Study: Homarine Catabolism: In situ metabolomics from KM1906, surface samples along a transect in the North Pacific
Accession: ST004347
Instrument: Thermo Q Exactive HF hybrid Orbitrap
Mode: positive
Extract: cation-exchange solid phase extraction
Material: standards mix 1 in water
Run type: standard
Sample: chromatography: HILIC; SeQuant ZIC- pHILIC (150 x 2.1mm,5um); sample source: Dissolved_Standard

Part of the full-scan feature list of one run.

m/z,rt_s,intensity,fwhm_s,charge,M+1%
121.966,1105,2.8e5,50,-,-
92.037,1113,2.8e5,73,1,8
100.076,1118,2.9e5,531,-,-
119.069,1118,1.9e5,85,-,-
112.062,1118,1.8e5,11,-,-
186.953,1127,1.8e5,308,-,-
88.076,1132,3.1e5,50,-,-
75.056,1136,4.0e5,25,-,-
95.050,1139,2.6e5,41,-,-
175.119,1143,1.1e7,41,1,7
208.935,1144,2.0e5,154,-,-
121.966,1145,2.7e5,37,-,-
95.050,1145,2.6e5,40,-,-
176.116,1145,1.6e5,40,-,-
75.056,1146,3.4e5,4,-,-
83.061,1161,4.5e5,29,-,-
88.076,1161,2.6e5,11,-,-
62.983,1175,1.6e5,123,-,-
92.037,1182,2.4e5,23,-,-
112.062,1184,2.4e5,14,-,-
88.076,1187,3.0e5,26,-,-
75.056,1191,3.9e5,23,-,-
124.087,1192,2.1e5,117,-,-
123.965,1195,1.6e5,199,-,-
88.076,1202,3.0e5,28,-,-
123.965,1203,1.4e5,8,-,-
75.056,1205,3.9e5,17,-,-
139.988,1209,2.0e5,73,-,-
88.076,1226,3.0e5,16,-,-
75.056,1231,4.1e5,31,-,-
72.081,1233,2.9e5,127,-,-
112.062,1234,2.6e5,6,-,-
367.094,1236,3.1e5,6,-,-
104.107,1236,3.0e5,4,-,-
204.123,1236,1.6e5,6,-,-
146.980,1243,2.3e6,659,-,-
119.069,1243,2.0e5,101,-,-
75.056,1244,4.3e5,5,-,-
112.980,1250,1.8e5,197,-,-
88.076,1252,3.2e5,69,-,-
75.056,1261,4.2e5,17,-,-
61.040,1274,7.0e5,496,-,-
112.062,1275,1.3e5,11,-,-
145.986,1297,2.5e5,653,-,-
103.956,1302,2.4e5,570,-,-
279.159,1302,1.6e5,563,1,18
130.159,1315,1.8e5,11,-,-
112.051,1316,4.0e5,267,-,-
85.077,1318,8.7e6,4,-,-
151.098,1318,1.2e6,4,-,-
110.072,1318,7.6e5,4,-,-
122.072,1318,7.3e5,3,-,-
97.077,1318,6.4e5,3,-,-
87.056,1318,5.6e5,4,-,-
75.056,1318,5.1e5,56,-,-
70.066,1318,3.3e5,4,-,-
